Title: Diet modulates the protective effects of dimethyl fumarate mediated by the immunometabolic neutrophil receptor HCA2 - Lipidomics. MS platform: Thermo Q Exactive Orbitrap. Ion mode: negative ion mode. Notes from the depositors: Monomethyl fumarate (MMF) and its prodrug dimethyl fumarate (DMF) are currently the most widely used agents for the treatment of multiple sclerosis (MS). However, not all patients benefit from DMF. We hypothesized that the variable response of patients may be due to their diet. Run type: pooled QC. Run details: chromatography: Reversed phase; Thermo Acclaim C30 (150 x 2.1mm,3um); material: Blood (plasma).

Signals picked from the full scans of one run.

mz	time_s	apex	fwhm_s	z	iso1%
784.551	495	2.9e5	19	1	48
924.521	495	2.4e5	10	-	-
1140.485	495	2.3e5	10	1	45
1208.471	495	1.6e5	10	-	-
992.510	495	1.6e5	10	-	-
860.580	495	1.2e5	10	-	-
1006.516	495	1.1e5	10	-	-
1718.086	495	1.1e5	10	-	-
1854.061	495	7.0e4	13	-	-
790.513	495	6.9e4	10	-	-
1875.025	495	4.5e4	10	-	-
728.525	498	5.0e5	17	1	42
856.534	498	3.1e5	10	-	-
914.521	498	1.7e5	11	-	-
1080.540	498	9.7e4	13	-	-
1122.511	501	5.9e5	12	1	61
1190.497	501	3.2e5	16	-	-
1742.082	501	2.4e5	18	-	-
1757.086	504	4.9e5	16	1	70
1606.103	504	4.5e5	15	1	105
1674.097	504	2.7e5	15	1	116
1702.112	504	2.5e5	15	-	-
897.554	504	2.1e5	15	-	-
810.567	504	2.0e5	12	-	-
770.511	504	2.0e5	9	-	-
1929.071	504	1.9e5	12	-	-
1571.107	504	1.5e5	19	-	-
1595.107	504	1.5e5	15	-	-
1825.070	504	1.3e5	12	-	-
965.540	504	1.3e5	15	-	-
789.585	504	1.0e5	29	-	-
1519.124	507	5.2e5	13	-	-
2532.662	507	5.0e5	12	-	-
2599.640	507	4.5e5	12	1	68
602.483	507	4.5e5	12	1	36
1633.122	507	4.2e5	19	1	123
737.538	507	3.7e5	16	1	62
932.565	507	3.6e5	16	1	45
2597.636	507	3.4e5	12	-	-
867.550	507	3.3e5	25	1	47
688.493	507	3.2e5	16	-	-
1860.081	507	3.2e5	12	1	114
1586.106	507	3.1e5	16	1	100
1529.125	507	2.3e5	12	-	-
2562.637	507	2.1e5	16	1	131
894.588	507	1.9e5	15	-	-
1667.102	507	1.8e5	12	-	-
1612.084	507	1.5e5	15	1	127
1544.095	507	1.5e5	12	1	111
2665.613	507	1.5e5	12	-	-
998.494	507	1.0e5	15	-	-
820.572	510	4.3e5	16	1	50
745.504	510	4.1e5	13	1	73
780.519	510	1.8e5	13	-	-
764.555	510	1.8e5	16	-	-
1557.086	513	4.2e5	20	-	-
361.163	513	3.6e5	74	1	26
890.593	513	3.2e5	16	1	54
1625.077	513	2.9e5	22	-	-
1818.107	513	2.7e5	20	1	104
846.588	513	2.4e5	19	1	58
2384.684	513	2.2e5	16	-	-
935.540	513	1.0e5	33	-	-
1784.090	513	1.0e5	20	-	-
1590.196	517	5.7e5	10	-	-
864.502	517	5.4e5	13	-	-
818.518	517	2.6e5	14	-	-
866.547	517	1.8e5	16	-	-
1603.073	517	1.7e5	14	-	-
771.519	517	1.5e5	23	-	-
1424.827	520	3.2e5	12	-	-
1582.099	520	3.0e5	23	1	95
628.502	526	4.6e5	13	-	-
830.496	526	4.6e5	10	-	-
1694.083	526	4.3e5	20	-	-
1813.085	526	4.1e5	20	-	-
1030.524	526	3.2e5	17	-	-
2476.630	526	3.0e5	23	-	-
557.457	526	2.9e5	19	1	45
1604.088	526	2.6e5	20	-	-
1629.094	526	2.5e5	19	-	-
2407.645	529	4.8e5	13	1	112
870.588	529	4.5e5	23	-	-
1623.138	529	4.3e5	14	1	71
1600.094	529	4.0e5	13	-	-
1535.107	529	4.0e5	26	-	-
1530.130	529	2.7e5	23	-	-
1556.153	529	2.1e5	16	-	-
1547.092	529	2.0e5	23	-	-
1666.094	529	1.7e5	35	1	101
1590.096	533	5.3e5	14	-	-
843.549	533	4.9e5	14	-	-
768.492	533	4.5e5	14	-	-
908.563	533	3.3e5	14	-	-
303.233	533	1.7e5	14	-	-
2365.673	536	6.2e5	17	1	168
2331.681	536	4.1e5	16	-	-
2307.663	536	3.2e5	35	-	-
2410.655	540	5.2e5	16	-	-
1536.108	540	2.4e5	17	-	-
1498.108	543	5.1e5	13	1	128
438.098	543	5.0e5	38	-	-
1617.100	543	3.8e5	13	-	-
1534.103	543	3.7e5	23	-	-
948.492	543	2.5e5	21	-	-
2375.653	543	1.8e5	31	-	-
689.559	546	5.0e5	14	-	-
279.233	546	4.5e5	17	-	-
2332.684	546	3.9e5	21	-	-
884.498	546	2.6e5	14	-	-
746.550	546	2.5e5	14	-	-
819.550	549	6.2e5	28	1	57
848.544	549	5.1e5	38	-	-
293.176	549	4.5e5	24	-	-
810.528	549	4.4e5	17	-	-
884.565	549	3.8e5	21	-	-
2453.651	549	3.0e5	21	1	151
1577.112	549	2.6e5	24	1	132
834.565	553	5.7e5	18	-	-
769.502	553	2.0e5	22	-	-
1604.136	553	1.7e5	21	-	-
559.473	553	1.7e5	21	-	-
843.596	557	5.6e5	19	-	-
818.546	557	5.4e5	19	-	-
2395.711	557	5.3e5	24	1	109
2464.712	557	4.4e5	15	-	-
2377.664	557	1.7e5	31	-	-
1748.126	561	5.3e5	14	1	103
1790.099	561	4.9e5	15	-	-
361.163	561	4.9e5	22	-	-
814.561	561	4.7e5	15	1	44
2506.680	561	4.1e5	15	1	79
1620.110	561	3.8e5	11	-	-
2479.666	561	3.7e5	15	1	137
877.580	561	2.9e5	18	-	-
849.548	561	2.3e5	28	-	-
845.566	561	2.2e5	19	-	-
1548.100	564	3.9e5	14	1	100
1747.116	564	1.4e5	14	-	-
1766.089	564	1.4e5	15	-	-
1476.857	568	5.0e5	13	1	89
988.553	571	4.8e5	34	-	-
1741.152	571	3.9e5	18	-	-
789.575	571	2.9e5	14	-	-
1743.165	571	2.6e5	24	-	-
2365.750	571	2.6e5	14	-	-
2433.735	571	2.1e5	18	-	-
2444.724	571	1.5e5	18	-	-
2458.738	574	4.9e5	14	1	85
1704.143	574	3.8e5	24	1	130
1580.171	574	3.7e5	14	-	-
842.547	574	3.6e5	14	-	-
2516.710	574	3.3e5	18	-	-
2335.783	574	3.3e5	14	-	-
1598.140	574	1.6e5	38	-	-
2419.715	574	1.5e5	25	1	179
2536.671	574	1.4e5	28	-	-
2534.691	574	1.4e5	34	-	-
2555.678	578	6.2e5	21	1	135
2489.712	578	5.0e5	15	1	86
911.565	578	4.6e5	15	-	-
2502.702	578	4.2e5	21	1	94
2513.711	578	4.0e5	18	1	120
985.473	578	3.7e5	15	-	-
2476.691	578	3.6e5	15	1	179
2577.652	578	3.5e5	15	1	154
2500.702	578	3.4e5	14	-	-
2601.652	578	3.0e5	24	1	195
2544.676	578	2.5e5	15	1	142
2456.717	578	2.5e5	18	-	-
2681.632	578	2.4e5	17	-	-
1631.202	578	2.4e5	15	-	-
1829.098	578	2.1e5	15	1	101
2471.744	578	2.0e5	18	-	-
2553.662	578	2.0e5	15	-	-
2521.678	578	1.9e5	34	-	-
1712.099	578	1.9e5	24	-	-
2591.677	578	1.8e5	27	1	112
2563.676	578	1.4e5	17	1	174
2487.702	578	1.3e5	24	1	143
730.541	582	4.9e5	18	1	38
1862.074	582	4.8e5	15	1	92
1805.101	582	3.7e5	21	1	96
819.580	582	3.1e5	17	-	-
967.554	582	2.5e5	24	-	-
808.512	582	2.4e5	11	-	-
814.501	582	2.3e5	14	-	-
2659.642	582	2.3e5	15	-	-
2613.657	582	1.8e5	14	1	162
1689.187	582	1.8e5	21	-	-
2523.685	582	1.6e5	14	-	-
2568.679	582	1.5e5	21	1	131
943.511	582	1.5e5	17	-	-
2566.682	582	1.1e5	24	-	-
750.546	585	5.1e5	17	1	52
1089.514	585	4.9e5	17	1	52
1730.153	585	3.2e5	24	1	82
989.555	585	2.6e5	34	-	-
1788.136	585	2.4e5	14	-	-
899.572	585	2.2e5	42	-	-
1842.119	585	2.0e5	21	-	-
1157.500	585	1.9e5	13	1	53
1779.095	585	1.5e5	24	-	-
1899.102	585	1.4e5	13	-	-
2599.663	585	1.3e5	34	-	-
2637.655	585	1.2e5	27	1	97
782.535	589	4.9e5	17	1	48
736.551	589	3.4e5	13	-	-
1657.135	589	1.8e5	17	-	-
1626.165	589	1.6e5	13	-	-
791.609	591	5.8e5	16	1	47
1645.126	591	4.3e5	28	1	105
1749.121	591	4.0e5	17	1	67
1713.112	591	3.0e5	16	1	75
808.546	591	2.1e5	50	-	-
1781.101	591	2.0e5	13	1	102
1724.112	591	2.0e5	13	1	133
1746.090	591	1.4e5	13	-	-
1849.084	591	1.3e5	10	-	-
1760.131	591	1.3e5	10	-	-
1786.149	591	1.2e5	37	-	-
946.536	591	9.6e4	19	-	-
799.536	591	9.6e4	13	-	-
1941.081	591	9.5e4	22	-	-
315.042	591	7.8e4	19	-	-
1065.514	595	5.7e5	13	1	56
919.618	595	4.7e5	16	1	61
976.553	595	3.2e5	13	1	49
1133.502	595	2.5e5	16	1	48
987.605	595	2.2e5	13	-	-
1044.542	595	2.0e5	13	-	-
1194.533	595	1.1e5	23	-	-
832.514	599	5.3e5	16	1	52
708.548	599	3.3e5	10	-	-
938.536	599	2.1e5	29	1	58
1002.572	599	1.3e5	19	-	-
1069.559	599	1.0e5	13	1	92
1127.546	599	8.2e4	20	-	-
900.501	601	2.6e5	16	-	-
816.518	601	2.5e5	23	-	-
873.552	605	5.7e5	16	1	47
1006.524	605	1.7e5	29	1	60
1074.510	605	1.1e5	19	-	-
1020.540	608	4.6e5	13	-	-
1016.543	608	3.6e5	13	-	-
762.567	608	3.5e5	39	1	48
1088.528	608	2.7e5	13	-	-
726.547	608	2.1e5	16	-	-
767.544	608	1.8e5	24	-	-
1652.161	608	1.8e5	27	1	105
1156.516	608	1.7e5	13	-	-
974.573	611	5.0e5	17	1	69
1600.159	611	4.8e5	14	1	84
819.587	611	4.5e5	13	-	-
1668.144	611	3.5e5	20	1	93
1596.158	611	3.0e5	14	1	106
1737.134	611	2.7e5	14	-	-
1759.163	611	2.6e5	17	-	-
1695.162	611	2.1e5	20	1	61
786.531	611	2.0e5	14	-	-
1762.152	611	1.6e5	17	1	104
1126.544	611	1.5e5	30	-	-
1236.503	611	1.3e5	20	-	-
1830.135	611	1.2e5	13	-	-
1722.123	611	1.1e5	26	-	-
1114.544	611	1.1e5	16	-	-
1100.527	615	5.7e5	17	1	55
1748.128	615	5.2e5	27	1	99
664.329	615	5.1e5	17	1	41
1622.174	615	4.1e5	20	1	118
293.176	615	4.1e5	20	-	-
910.580	615	3.5e5	17	-	-
1058.556	615	3.5e5	37	1	64
1691.176	615	3.2e5	17	-	-
1816.118	615	3.2e5	20	1	110
678.381	615	3.1e5	17	1	51
845.565	615	2.8e5	14	-	-
1626.177	615	2.6e5	14	1	83
1168.515	615	2.6e5	27	-	-
654.300	615	2.2e5	14	-	-
1884.109	615	1.9e5	17	1	105
978.567	615	1.8e5	17	-	-
678.345	615	1.7e5	17	-	-
1827.148	615	1.6e5	17	-	-
1844.138	615	1.6e5	21	-	-
1046.556	615	1.6e5	14	-	-
1648.188	615	1.5e5	17	-	-
1952.093	615	1.5e5	14	-	-
1910.121	615	1.3e5	30	1	133
1792.116	615	1.2e5	27	-	-
1765.129	615	1.1e5	17	-	-
833.560	615	1.0e5	14	-	-
1800.148	618	4.2e5	17	1	54
1866.135	618	3.2e5	21	-	-
1733.160	618	3.0e5	17	-	-
1650.182	618	2.5e5	17	1	86
866.502	618	2.3e5	14	-	-
1868.132	618	2.1e5	17	-	-
362.167	618	1.2e5	55	-	-
972.596	618	1.1e5	23	-	-
2609.720	618	1.1e5	21	-	-
1654.148	618	1.1e5	17	-	-
854.507	618	9.2e4	14	-	-
1698.126	618	8.3e4	27	-	-
955.555	622	5.5e5	18	-	-
1756.173	622	4.6e5	14	1	112
1721.159	622	3.9e5	10	-	-
844.596	622	3.8e5	28	-	-
1150.542	622	3.4e5	14	-	-
895.581	622	3.2e5	14	-	-
1789.141	622	1.9e5	17	-	-
2515.725	622	1.9e5	18	-	-
1704.145	622	1.5e5	24	-	-
1857.127	622	1.3e5	20	-	-
1814.150	622	1.2e5	17	-	-
2464.712	622	9.7e4	36	-	-
1927.105	622	9.2e4	20	-	-
2543.718	622	8.5e4	18	-	-
773.535	625	5.3e5	14	-	-
864.613	625	4.1e5	21	-	-
1610.195	625	4.1e5	18	-	-
728.561	625	3.9e5	21	1	51
1562.134	625	2.8e5	14	-	-
877.646	625	2.7e5	21	-	-
1513.123	625	2.5e5	17	-	-
1746.160	625	2.3e5	21	1	73
1671.147	625	2.1e5	24	-	-
543.442	625	1.5e5	18	-	-
1465.972	625	8.8e4	31	-	-
1008.541	629	5.1e5	24	-	-
1774.144	629	4.3e5	32	1	101
836.583	629	4.2e5	14	-	-
801.615	629	3.6e5	14	-	-
1656.141	629	2.7e5	28	-	-
1603.165	629	2.3e5	32	-	-
1076.531	629	2.2e5	21	-	-
2533.705	629	1.8e5	22	1	163
1558.107	629	1.5e5	24	-	-
1588.150	632	6.1e5	18	1	97
2299.714	632	6.0e5	11	-	-
2397.732	632	5.2e5	15	1	136
2366.700	632	3.7e5	11	-	-
934.535	632	2.1e5	14	-	-
2406.720	632	2.0e5	14	1	79
1574.169	632	1.4e5	14	-	-
950.507	636	5.5e5	18	-	-
886.581	636	5.5e5	18	-	-
1554.123	636	5.3e5	14	1	88
848.604	636	4.7e5	14	1	56
1647.153	636	3.6e5	18	1	100
750.545	636	3.5e5	14	-	-
1578.167	636	3.4e5	18	1	135
1622.113	636	2.0e5	14	1	79
1711.084	636	1.9e5	14	-	-
281.248	636	1.9e5	14	-	-
2343.696	636	1.7e5	14	-	-
767.543	636	1.6e5	21	-	-
2346.704	636	1.2e5	18	1	163
821.566	640	4.8e5	18	-	-
1581.143	640	3.2e5	14	-	-
2485.705	640	2.8e5	18	1	174
1646.151	640	1.6e5	18	-	-
487.380	643	5.2e5	14	-	-
844.608	643	5.0e5	20	1	69
834.603	643	2.6e5	14	-	-
812.542	643	2.3e5	14	-	-
1794.132	643	1.9e5	34	1	138
773.580	643	1.4e5	14	-	-
1265.981	643	1.1e5	35	-	-
2410.705	643	8.8e4	21	-	-
2373.737	646	6.1e5	14	1	177
2441.724	646	4.8e5	21	1	134
2467.737	646	3.8e5	20	1	142
2536.726	646	1.5e5	20	-	-
839.603	650	4.6e5	20	-	-
2517.753	650	4.0e5	19	-	-
808.551	650	3.5e5	17	1	48
2520.762	650	3.3e5	17	-	-
2499.776	650	2.1e5	13	1	97
1746.186	650	1.4e5	13	-	-
2627.713	650	1.4e5	13	-	-
896.604	650	1.1e5	13	-	-
864.613	653	5.7e5	19	1	59
1654.157	653	4.7e5	13	1	93
1000.520	653	4.1e5	20	1	61
898.619	653	3.0e5	24	1	74
1681.175	653	2.8e5	13	-	-
1810.124	653	2.3e5	16	-	-
984.552	653	1.8e5	13	-	-
2621.705	653	1.3e5	13	-	-
821.598	653	8.3e4	28	-	-
2609.736	656	6.0e5	17	1	158
936.597	656	5.1e5	17	1	55
1725.158	656	1.8e5	17	-	-
700.526	656	1.7e5	31	-	-
1863.135	656	1.1e5	20	-	-
1765.144	660	4.8e5	19	-	-
2678.725	660	4.2e5	17	-	-
912.552	660	4.1e5	17	-	-
2587.744	660	2.2e5	17	-	-
